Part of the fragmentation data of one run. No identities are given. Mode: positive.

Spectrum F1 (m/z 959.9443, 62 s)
[644.368]=100  [371.063]=91
[345.158]=89  [616.243]=88
[452.499]=86  [789.665]=86
[636.822]=82  [772.206]=82
[780.047]=79  [869.157]=75
[257.971]=73  [682.713]=73
[641.381]=66  [808.405]=66
[830.110]=62  [850.679]=62

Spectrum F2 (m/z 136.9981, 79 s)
[116.005]=100  [106.999]=76
[125.009]=31  [97.993]=26
[115.983]=15  [134.984]=11
[119.007]=10  [98.013]=9
[99.989]=8  [135.056]=8
[64.952]=8  [106.928]=8
[44.975]=8  [114.006]=7
[107.999]=7  [81.944]=7
[116.932]=7  [118.008]=7
[116.915]=7  [93.070]=7
[119.951]=6  [116.964]=6
[117.007]=6

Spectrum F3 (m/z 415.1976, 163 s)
[219.099]=100  [220.106]=26
[413.257]=17  [237.111]=17
[415.203]=11  [290.105]=9
[278.069]=8  [295.123]=8
[389.895]=8  [105.074]=8
[149.055]=8  [201.155]=7
[265.036]=7  [187.030]=7
[221.103]=7  [289.122]=7
[324.185]=7  [297.163]=7
[299.106]=7  [203.060]=7
[224.131]=7  [241.022]=7
[413.285]=7  [275.202]=7
[307.117]=7  [329.124]=7
[278.942]=7  [336.060]=7

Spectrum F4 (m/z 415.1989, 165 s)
[219.100]=100  [237.108]=18
[220.103]=15  [413.270]=9
[221.112]=8  [351.033]=6
[188.109]=6  [377.144]=5
[256.092]=5  [367.079]=5
[259.037]=5  [263.157]=5
[379.143]=5  [185.070]=5
[225.094]=5  [329.116]=5
[337.042]=5  [397.045]=5
[148.997]=5  [268.077]=5
[316.150]=5  [343.190]=5
[183.112]=4  [223.095]=4
[272.120]=4  [376.138]=4
[221.078]=4  [353.102]=4

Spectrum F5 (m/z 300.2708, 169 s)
[221.111]=100  [220.101]=98
[140.142]=97  [257.249]=94
[219.098]=93  [298.108]=92
[127.035]=88  [232.078]=85
[235.167]=78  [252.120]=75
[289.116]=72  [263.130]=65
[263.736]=65  [218.067]=64
[227.144]=64  [257.141]=64
[279.110]=64  [155.086]=63
[171.128]=63  [269.102]=63
[279.069]=63  [286.108]=63
[234.117]=62  [239.135]=62
[257.106]=62  [256.220]=61
[276.257]=61  [288.105]=61

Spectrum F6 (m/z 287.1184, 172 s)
[285.106]=100  [273.217]=63
[211.081]=62  [187.104]=60
[257.109]=59  [179.036]=53
[210.112]=52  [143.083]=51
[272.997]=51  [284.294]=51
[133.097]=48  [211.104]=48
[213.123]=45  [233.116]=44
[149.058]=42  [219.144]=42
[246.123]=41  [197.094]=37
[199.072]=37  [224.083]=37
[274.008]=37  [180.057]=36
[163.047]=35  [105.074]=34
[188.139]=34  [238.056]=34
[240.136]=34  [119.066]=34

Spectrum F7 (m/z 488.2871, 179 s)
[413.259]=100  [224.125]=82
[471.279]=70  [414.901]=64
[470.281]=61  [105.070]=59
[265.159]=58  [485.268]=58
[107.068]=56  [141.021]=55
[471.225]=55  [234.110]=54
[223.074]=53  [321.089]=53
[247.131]=51  [309.116]=51
[329.163]=51  [414.272]=50
[453.058]=50  [146.139]=49
[226.104]=49  [290.091]=49
[319.130]=49  [452.278]=49
[236.160]=48  [485.805]=48
[187.117]=47  [244.125]=47

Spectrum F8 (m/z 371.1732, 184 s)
[369.264]=100  [310.175]=87
[296.119]=66  [289.178]=60
[355.187]=60  [198.141]=52
[349.967]=51  [295.185]=50
[111.084]=47  [351.197]=47
[125.055]=45  [269.088]=44
[351.167]=44  [165.048]=43
[169.020]=43  [263.089]=43
[157.047]=43  [290.174]=43
[292.193]=43  [304.226]=43
[157.012]=42  [314.105]=42
[239.187]=41  [258.182]=41
[300.171]=41  [305.098]=41
[167.059]=40  [231.057]=40

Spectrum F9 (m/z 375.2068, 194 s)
[375.211]=100  [373.204]=26
[293.099]=18  [292.067]=13
[357.209]=13  [195.110]=12
[253.114]=12  [275.123]=11
[315.130]=11  [335.123]=11
[353.715]=11  [200.076]=10
[207.107]=10  [215.143]=10
[219.099]=10  [237.093]=10
[372.210]=10  [299.161]=10
[323.189]=10  [241.108]=10
[250.996]=10  [265.159]=10
[342.222]=10  [163.076]=10
[286.145]=10  [293.072]=10
[149.089]=9  [158.069]=9

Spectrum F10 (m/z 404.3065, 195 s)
[386.303]=100  [402.224]=95
[401.210]=94  [173.127]=77
[205.124]=69  [319.108]=66
[121.069]=60  [185.135]=59
[146.065]=56  [69.992]=55
[75.979]=54  [128.111]=54
[357.130]=54  [244.209]=52
[253.081]=52  [294.098]=52
[135.114]=52  [159.109]=52
[198.124]=52  [162.129]=51
[289.051]=50  [327.189]=50
[121.098]=49  [316.122]=49
[369.653]=49  [385.229]=49
[213.122]=48  [241.053]=48

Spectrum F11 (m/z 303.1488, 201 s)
[301.143]=100  [64.052]=40
[99.989]=39  [96.926]=37
[151.082]=37  [167.057]=37
[272.166]=37  [251.113]=36
[275.150]=36  [265.162]=35
[109.879]=34  [147.120]=34
[241.038]=34  [106.074]=33
[227.027]=33  [285.086]=33
[135.080]=32  [287.159]=32
[77.884]=30  [196.899]=30
[215.105]=30  [223.129]=30
[240.035]=30  [257.192]=30
[162.976]=29  [195.012]=29
[227.174]=29  [248.141]=29

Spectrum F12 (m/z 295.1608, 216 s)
[293.215]=100  [293.248]=66
[293.170]=62  [160.132]=54
[231.177]=54  [179.144]=51
[161.099]=49  [275.200]=48
[163.113]=46  [261.144]=44
[277.215]=44  [274.144]=38
[178.078]=31  [210.099]=29
[245.081]=29  [216.116]=28
[279.172]=28  [249.184]=27
[243.123]=26  [216.093]=26
[257.122]=26  [194.130]=25
[196.999]=25  [185.126]=25
[205.195]=25  [248.110]=25
[197.066]=24  [237.841]=24

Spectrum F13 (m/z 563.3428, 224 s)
[531.327]=100  [561.341]=63
[545.340]=30  [403.246]=29
[193.120]=26  [121.099]=23
[177.089]=21  [361.233]=20
[277.177]=17  [507.238]=17
[417.231]=17  [520.293]=16
[191.102]=16  [532.324]=14
[546.359]=14  [529.338]=14
[146.115]=13  [319.184]=13
[362.242]=13  [448.274]=12
[474.193]=12  [447.275]=12
[345.199]=12  [493.318]=12
[521.153]=12  [146.134]=11
[178.100]=11  [404.443]=11

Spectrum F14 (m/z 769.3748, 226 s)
[437.193]=100  [438.196]=27
[355.190]=26  [439.201]=13
[356.196]=8  [436.940]=7
[687.579]=7  [221.084]=6
[285.089]=6  [355.105]=6
[438.773]=6  [755.397]=6
[337.177]=6  [351.152]=6
[153.156]=6  [372.183]=6
[453.160]=6  [567.251]=6
[593.089]=6  [274.258]=6
[463.244]=6  [259.957]=6
[708.407]=6  [293.140]=6
[563.323]=5  [641.320]=5
[374.710]=5  [766.415]=5

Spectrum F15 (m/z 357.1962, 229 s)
[355.189]=100  [355.251]=23
[339.189]=21  [288.920]=20
[341.214]=18  [267.157]=16
[157.112]=16  [239.096]=16
[182.098]=15  [277.175]=14
[327.144]=14  [189.025]=14
[226.050]=13  [292.145]=13
[324.105]=13  [225.085]=13
[258.925]=13  [311.208]=12
[340.200]=12  [316.097]=12
[338.018]=12  [120.971]=12
[176.145]=12  [133.093]=12
[282.260]=12  [297.184]=12
[112.085]=12  [143.041]=12

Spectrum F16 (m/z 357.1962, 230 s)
[355.189]=100  [320.165]=30
[355.249]=27  [308.129]=27
[288.927]=25  [354.271]=25
[235.144]=21  [143.079]=21
[274.156]=20  [109.858]=20
[219.931]=20  [251.122]=20
[314.906]=20  [315.187]=20
[339.192]=19  [256.165]=19
[237.059]=18  [336.206]=18
[107.012]=18  [189.129]=18
[202.861]=18  [289.129]=18
[295.173]=18  [181.950]=18
[271.149]=18  [285.233]=18
[297.142]=18  [314.186]=17

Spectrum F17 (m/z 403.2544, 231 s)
[401.230]=100  [364.149]=32
[145.063]=31  [400.208]=27
[200.910]=25  [319.199]=25
[355.334]=25  [362.411]=25
[363.097]=25  [158.004]=24
[185.072]=24  [226.254]=24
[305.946]=24  [351.667]=24
[364.852]=24  [347.707]=24
[387.164]=23  [134.992]=22
[316.227]=22  [146.041]=22
[149.099]=22  [258.969]=22
[327.209]=22  [356.141]=21
[107.091]=21  [344.135]=21
[363.131]=21  [203.108]=21

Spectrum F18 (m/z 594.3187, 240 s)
[591.381]=100  [566.339]=76
[254.129]=58  [183.058]=55
[267.173]=54  [293.131]=47
[339.182]=47  [592.388]=45
[285.183]=44  [239.081]=44
[461.252]=43  [310.159]=42
[353.045]=38  [172.124]=35
[259.130]=34  [185.137]=33
[567.345]=32  [413.224]=31
[193.082]=30  [329.214]=29
[395.208]=29  [373.156]=27
[391.207]=27  [425.226]=27
[311.158]=27  [119.090]=26
[361.192]=26  [459.362]=26

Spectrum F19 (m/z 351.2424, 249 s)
[219.176]=100  [133.102]=98
[147.115]=86  [123.119]=81
[131.084]=77  [221.121]=70
[334.210]=68  [121.099]=67
[91.059]=58  [340.100]=55
[110.065]=51  [158.798]=51
[140.070]=50  [175.108]=48
[123.040]=47  [309.158]=47
[349.202]=46  [109.102]=46
[123.080]=46  [280.027]=46
[135.114]=45  [236.241]=44
[87.053]=43  [120.089]=43
[127.075]=43  [157.062]=43
[159.051]=43  [173.125]=43

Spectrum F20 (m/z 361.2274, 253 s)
[359.240]=100  [361.230]=19
[282.161]=8  [151.057]=7
[341.221]=6  [171.023]=6
[203.116]=6  [321.138]=6
[197.136]=5  [171.099]=5
[219.137]=5  [299.147]=5
[179.142]=5  [121.101]=5
[149.135]=5  [274.130]=5
[301.174]=5  [289.196]=5
[99.076]=5  [320.910]=5
[228.129]=5  [281.183]=5
[119.085]=5  [173.091]=5
[207.136]=5  [345.242]=5
[241.124]=5  [303.216]=5

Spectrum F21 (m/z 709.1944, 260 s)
[547.359]=100  [707.208]=70
[627.293]=29  [549.365]=27
[548.357]=20  [463.308]=19
[545.353]=15  [340.194]=15
[629.282]=13  [284.991]=12
[422.234]=12  [628.283]=12
[632.249]=12  [281.159]=12
[352.044]=12  [570.251]=12
[495.729]=11  [666.244]=11
[223.109]=11  [349.167]=11
[593.268]=11  [627.728]=11
[149.133]=10  [214.983]=10
[353.210]=10  [706.416]=10
[361.256]=10  [678.460]=10

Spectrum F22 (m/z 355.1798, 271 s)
[353.262]=100  [255.134]=42
[209.076]=40  [313.191]=38
[295.088]=37  [213.119]=36
[135.112]=34  [259.095]=34
[336.738]=34  [293.139]=33
[338.241]=32  [268.909]=31
[288.895]=31  [305.177]=31
[292.223]=31  [155.108]=29
[183.079]=29  [189.170]=29
[258.179]=29  [303.701]=29
[230.936]=28  [246.954]=28
[317.092]=28  [159.081]=28
[232.172]=28  [256.168]=28
[312.308]=28  [243.211]=27

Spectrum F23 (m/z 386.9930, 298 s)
[385.010]=100  [179.084]=85
[199.066]=59  [226.050]=58
[349.029]=44  [191.080]=38
[163.090]=36  [385.228]=33
[201.059]=32  [371.159]=26
[191.182]=25  [77.099]=25
[156.131]=25  [354.210]=25
[238.031]=23  [181.170]=23
[359.213]=22  [270.088]=21
[289.187]=20  [215.129]=20
[272.212]=20  [384.277]=20
[348.030]=20  [113.041]=19
[237.037]=19  [385.295]=19
[109.096]=18  [146.021]=18

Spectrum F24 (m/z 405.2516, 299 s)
[403.244]=100  [385.009]=74
[149.021]=71  [325.289]=71
[383.180]=69  [223.041]=68
[154.098]=67  [351.018]=67
[387.023]=67  [133.100]=65
[196.912]=64  [377.204]=64
[153.094]=62  [160.032]=62
[323.028]=62  [388.991]=62
[109.102]=61  [203.102]=61
[326.914]=60  [330.059]=60
[339.135]=60  [386.988]=60
[173.044]=57  [201.071]=57
[225.157]=57  [289.031]=56
[386.143]=56  [152.089]=53

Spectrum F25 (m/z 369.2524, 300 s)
[170.092]=100  [326.214]=52
[113.020]=51  [199.096]=46
[351.252]=41  [352.252]=33
[122.096]=30  [367.260]=29
[350.210]=26  [213.108]=25
[249.148]=25  [221.113]=24
[243.134]=22  [289.939]=22
[161.134]=22  [341.191]=22
[363.223]=21  [186.996]=21
[225.116]=20  [226.121]=19
[252.015]=19  [295.063]=19
[353.256]=19  [236.134]=19
[114.021]=19  [324.034]=18
[327.097]=18  [252.143]=18

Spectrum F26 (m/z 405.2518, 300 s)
[113.060]=100  [403.245]=83
[153.097]=69  [167.108]=65
[321.156]=64  [194.060]=60
[264.019]=60  [165.138]=58
[402.318]=58  [268.955]=56
[179.081]=54  [335.192]=54
[240.115]=53  [308.056]=51
[353.020]=51  [237.108]=50
[388.866]=50  [149.097]=47
[181.087]=47  [385.287]=47
[388.254]=47  [383.052]=46
[182.972]=45  [341.184]=44
[355.154]=44  [358.222]=44
[326.206]=42

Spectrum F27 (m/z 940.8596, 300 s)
[480.937]=100  [484.934]=65
[482.932]=57  [444.958]=37
[442.962]=24  [500.942]=24
[386.999]=24  [478.938]=23
[446.951]=22  [424.970]=20
[445.968]=20  [498.944]=18
[426.969]=17  [496.952]=16
[406.988]=14  [422.983]=13
[420.981]=13  [357.018]=12
[388.011]=11  [485.941]=11
[410.983]=11  [179.080]=10
[351.023]=10  [313.049]=10
[427.963]=9  [499.953]=9
[408.977]=8  [486.939]=8

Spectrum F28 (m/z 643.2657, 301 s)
[563.356]=100  [403.244]=92
[531.329]=73  [545.344]=31
[404.247]=31  [387.003]=24
[564.361]=23  [641.265]=23
[505.305]=18  [532.335]=17
[485.173]=16  [483.166]=15
[301.187]=15  [259.172]=14
[388.000]=14  [475.301]=14
[323.174]=12  [232.143]=12
[565.356]=12  [561.338]=12
[359.218]=11  [389.002]=11
[447.265]=11  [421.248]=11
[405.241]=11  [279.151]=11
[493.314]=11  [315.047]=10

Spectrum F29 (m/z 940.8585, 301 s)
[480.936]=100  [482.934]=74
[444.959]=48  [484.931]=44
[481.940]=36  [498.950]=36
[386.999]=35  [478.940]=35
[442.959]=32  [500.945]=26
[408.982]=24  [385.002]=24
[422.976]=23  [502.941]=22
[388.991]=21  [351.022]=19
[406.982]=17  [448.955]=15
[410.979]=14  [485.937]=13
[424.984]=11  [426.969]=11
[313.047]=10  [477.310]=9
[446.960]=9  [179.081]=9
[226.051]=9  [456.960]=9

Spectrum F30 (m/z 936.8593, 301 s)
[480.935]=100  [478.936]=74
[444.961]=59  [482.932]=46
[496.955]=27  [385.004]=24
[498.943]=24  [386.998]=23
[422.977]=23  [420.977]=21
[351.023]=21  [481.938]=20
[500.939]=20  [406.985]=20
[388.994]=19  [477.297]=18
[446.953]=18  [353.025]=18
[424.974]=18  [479.319]=17
[371.004]=16  [410.979]=16
[408.985]=15  [442.962]=15
[226.054]=15  [440.957]=15
[315.045]=12  [484.930]=12

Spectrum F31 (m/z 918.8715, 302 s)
[458.956]=100  [460.952]=87
[422.979]=41  [462.950]=32
[456.957]=29  [430.958]=26
[432.958]=25  [424.973]=22
[459.962]=18  [387.002]=18
[428.964]=15  [461.950]=12
[420.978]=11  [385.000]=9
[388.001]=9  [394.985]=9
[388.996]=8  [338.034]=7
[179.080]=6  [457.964]=6
[426.971]=6  [431.959]=6
[340.025]=6  [201.982]=6
[434.954]=5  [463.948]=5
[392.985]=5  [396.974]=5

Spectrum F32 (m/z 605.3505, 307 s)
[545.345]=100  [551.268]=38
[587.296]=37  [569.278]=36
[553.275]=33  [571.276]=33
[535.260]=32  [589.299]=25
[536.256]=20  [207.027]=19
[533.260]=18  [572.279]=18
[471.350]=17  [472.348]=17
[603.362]=16  [590.288]=16
[155.101]=15  [240.238]=14
[351.025]=14  [301.222]=14
[546.352]=14  [596.235]=14
[486.336]=13  [552.282]=13
[570.289]=13  [163.131]=12
[343.046]=12  [588.291]=12

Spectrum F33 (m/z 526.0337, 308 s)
[524.048]=100  [446.959]=55
[482.930]=48  [250.056]=40
[484.928]=35  [387.000]=34
[468.090]=32  [445.956]=29
[248.058]=26  [430.106]=23
[444.967]=22  [394.130]=21
[476.215]=19  [524.326]=18
[236.104]=17  [319.043]=17
[454.088]=16  [426.881]=16
[373.209]=16  [253.040]=15
[351.025]=15  [524.133]=15
[226.062]=15  [254.143]=15
[138.038]=14  [500.937]=14
[509.571]=14  [169.087]=14

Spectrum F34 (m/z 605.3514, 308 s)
[545.346]=100  [546.346]=35
[603.348]=28  [571.274]=22
[533.257]=21  [551.282]=14
[529.341]=14  [515.243]=13
[587.279]=12  [211.177]=12
[547.354]=12  [199.159]=11
[371.251]=11  [203.102]=11
[199.077]=11  [569.277]=11
[366.233]=11  [518.030]=11
[589.287]=10  [184.083]=10
[282.163]=10  [355.180]=10
[567.991]=10  [121.101]=10
[279.032]=10  [402.352]=10
[405.272]=10  [393.151]=10

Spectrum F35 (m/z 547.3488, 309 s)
[545.344]=100  [241.149]=71
[471.306]=66  [158.107]=63
[267.126]=60  [270.118]=60
[134.941]=59  [309.217]=59
[394.237]=57  [221.161]=56
[393.144]=56  [478.010]=56
[118.023]=55  [175.103]=54
[544.332]=52  [423.724]=51
[224.912]=50  [375.975]=50
[421.196]=50  [535.240]=50
[171.122]=49  [314.150]=49
[320.258]=49  [390.988]=49
[473.300]=49  [489.990]=49
[232.026]=46  [247.045]=46

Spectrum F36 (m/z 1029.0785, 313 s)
[526.043]=100  [524.047]=84
[528.042]=56  [527.044]=28
[525.051]=28  [529.051]=11
[488.062]=11  [530.039]=10
[490.060]=9  [468.085]=6
[430.108]=6  [466.091]=6
[527.310]=5  [432.108]=5
[492.053]=3  [454.096]=3
[529.342]=3  [431.127]=3
[1027.111]=3

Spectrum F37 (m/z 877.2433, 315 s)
[524.044]=100  [526.043]=93
[525.050]=37  [528.040]=30
[527.047]=30  [430.104]=27
[529.044]=24  [490.057]=23
[466.090]=21  [374.217]=20
[491.075]=17  [432.105]=15
[377.215]=14  [528.294]=14
[470.083]=13  [452.083]=12
[489.064]=12  [312.030]=12
[527.293]=11  [381.296]=11
[468.084]=11  [816.380]=10
[247.123]=9  [377.269]=9
[508.022]=9  [453.106]=9
[249.069]=9  [248.062]=8

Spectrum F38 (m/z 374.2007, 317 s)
[356.208]=100  [335.163]=97
[371.167]=89  [334.384]=65
[334.216]=61  [237.106]=60
[202.861]=59  [371.281]=57
[277.164]=56  [310.892]=56
[277.094]=55  [121.099]=54
[150.158]=54  [205.115]=54
[225.106]=54  [242.121]=52
[300.150]=52  [350.109]=52
[254.985]=49  [361.976]=49
[291.174]=48  [311.300]=48
[311.936]=48  [136.044]=47
[288.923]=47  [260.201]=46
[273.159]=46  [338.883]=46

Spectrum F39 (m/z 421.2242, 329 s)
[381.705]=100  [321.139]=96
[146.976]=79  [283.847]=79
[248.003]=77  [303.159]=77
[253.049]=76  [286.212]=74
[405.885]=74  [127.143]=73
[295.937]=73  [343.223]=73
[376.682]=73  [257.160]=71
[288.926]=71  [251.084]=70
[295.191]=70  [374.169]=70
[329.886]=69  [335.272]=69
[225.145]=67  [331.652]=67
[179.081]=64  [400.287]=64
[129.087]=63  [282.912]=63
[287.082]=63  [323.216]=63

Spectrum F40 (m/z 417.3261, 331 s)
[399.290]=100  [321.144]=36
[187.905]=31  [329.069]=30
[138.101]=29  [163.116]=29
[290.179]=28  [267.165]=28
[203.048]=26  [221.051]=26
[355.334]=26  [316.140]=26
[239.101]=25  [259.158]=25
[292.687]=25  [415.039]=25
[307.194]=25  [107.087]=24
[157.095]=24  [145.094]=23
[171.816]=23  [211.075]=23
[175.106]=23  [267.214]=23
[273.103]=23  [358.202]=23
[414.327]=23  [143.090]=22

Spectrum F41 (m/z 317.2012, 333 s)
[315.226]=100  [141.071]=59
[283.173]=59  [226.119]=56
[154.083]=55  [159.114]=55
[301.207]=54  [286.118]=53
[176.941]=52  [256.174]=51
[95.093]=47  [147.112]=47
[201.166]=47  [231.139]=47
[158.061]=46  [159.818]=46
[171.112]=46  [213.157]=46
[225.076]=46  [280.143]=46
[137.058]=45  [195.126]=45
[159.084]=44  [225.168]=43
[247.132]=43  [267.774]=42
[281.187]=42  [115.041]=41

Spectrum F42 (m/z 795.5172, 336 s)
[421.233]=100  [422.235]=29
[397.292]=13  [321.143]=9
[423.242]=7  [398.298]=4

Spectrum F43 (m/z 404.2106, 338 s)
[162.945]=100  [387.243]=85
[200.101]=84  [378.224]=83
[177.094]=78  [207.081]=71
[337.162]=68  [87.034]=66
[388.267]=66  [393.190]=66
[402.303]=66  [166.029]=64
[183.034]=64  [185.021]=64
[251.074]=63  [351.200]=62
[358.214]=62  [155.105]=61
[86.921]=59  [308.202]=59
[347.213]=59  [211.145]=58
[273.155]=58  [283.009]=58
[292.189]=58  [367.266]=58
[383.347]=58  [181.100]=57

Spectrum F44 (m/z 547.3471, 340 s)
[146.121]=100  [545.351]=73
[319.162]=70  [158.061]=66
[435.178]=61  [485.287]=61
[374.937]=60  [275.132]=58
[184.091]=56  [343.182]=56
[468.170]=56  [299.870]=55
[527.239]=55  [545.305]=55
[475.216]=54  [290.196]=53
[447.289]=53  [212.155]=52
[223.118]=52  [318.145]=51
[470.926]=51  [229.123]=49
[476.153]=49  [487.244]=49
[294.958]=48  [349.185]=48
[425.242]=48  [401.191]=47

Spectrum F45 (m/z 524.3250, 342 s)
[524.331]=100  [506.326]=27
[507.321]=20  [382.232]=18
[481.246]=16  [169.054]=12
[467.236]=12  [435.236]=11
[205.127]=10  [280.817]=10
[486.107]=10  [243.056]=9
[293.078]=9  [395.270]=9
[177.134]=9  [303.136]=8
[457.074]=8  [265.275]=8
[438.706]=8  [503.743]=8
[312.832]=8  [337.239]=8
[509.275]=8  [109.096]=8
[193.168]=8  [414.670]=8
[512.230]=8  [187.068]=8

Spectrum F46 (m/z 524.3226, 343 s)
[382.238]=100  [506.325]=61
[383.239]=46  [507.364]=42
[481.249]=41  [507.324]=33
[435.249]=27  [463.295]=27
[444.291]=27  [444.944]=25
[482.925]=25  [507.995]=25
[178.092]=23  [266.168]=23
[489.356]=23  [507.506]=22
[317.135]=21  [293.150]=21
[500.509]=21  [277.044]=20
[444.167]=20  [241.189]=20
[332.133]=20  [480.489]=20
[237.007]=19  [305.174]=19
[449.234]=19  [221.153]=18

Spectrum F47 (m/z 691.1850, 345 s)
[529.346]=100  [689.200]=35
[530.352]=20  [609.279]=18
[611.273]=15  [610.271]=10
[182.130]=10  [397.295]=9
[445.298]=9  [231.187]=9
[271.152]=9  [266.165]=8
[155.102]=8  [354.116]=8
[403.247]=8  [173.096]=7
[511.343]=7  [527.349]=7
[301.240]=7  [382.164]=7
[464.071]=7  [505.124]=7
[257.064]=7  [263.123]=7
[322.059]=7  [420.029]=7
[512.348]=7  [645.243]=7

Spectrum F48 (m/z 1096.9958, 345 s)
[560.005]=100  [562.001]=60
[558.007]=51  [561.007]=24
[564.002]=18  [524.025]=15
[522.033]=12  [559.011]=12
[563.004]=11  [526.027]=5
[565.001]=5  [464.073]=5
[466.070]=4  [523.033]=4
[525.037]=4

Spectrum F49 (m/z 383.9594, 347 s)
[201.996]=100  [203.992]=90
[205.990]=57  [382.239]=49
[355.973]=48  [381.971]=43
[353.978]=43  [379.284]=28
[113.019]=26  [211.096]=26
[166.022]=25  [382.277]=24
[168.014]=23  [371.297]=23
[202.999]=23  [357.970]=22
[317.202]=21  [381.290]=21
[122.071]=21  [177.182]=20
[303.036]=20  [231.157]=20
[214.151]=19  [369.206]=19
[137.095]=19  [321.888]=19
[351.167]=19  [381.195]=19

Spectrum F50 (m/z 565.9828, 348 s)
[564.000]=100  [563.007]=49
[248.042]=13  [562.005]=10
[468.066]=9  [168.015]=8
[491.052]=8  [284.020]=7
[286.011]=7  [430.090]=7
[490.042]=6  [170.008]=5
[319.021]=5  [321.023]=5
[492.046]=5  [527.028]=5
[250.046]=5  [488.063]=5
[469.082]=5  [432.087]=5
[249.044]=4  [328.111]=4
[246.050]=4  [526.018]=4
[276.120]=4  [320.034]=4
[466.078]=4  [404.115]=4

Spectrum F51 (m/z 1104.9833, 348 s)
[564.000]=100  [562.003]=88
[560.006]=53  [563.004]=33
[565.001]=23  [565.996]=21
[561.007]=18  [526.026]=17
[524.027]=9  [567.001]=9
[558.007]=8  [527.027]=7
[528.024]=7  [522.027]=6
[525.028]=5  [559.010]=4
[468.066]=4  [430.091]=3
[504.043]=3  [529.030]=3

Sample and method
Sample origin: Cyanobacteria
MS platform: maXis
Preparation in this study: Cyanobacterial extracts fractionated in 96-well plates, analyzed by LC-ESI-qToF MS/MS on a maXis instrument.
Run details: method: LC-ESI-qToF MS/MS, maXis
Project: Cyanobacteria
MassIVE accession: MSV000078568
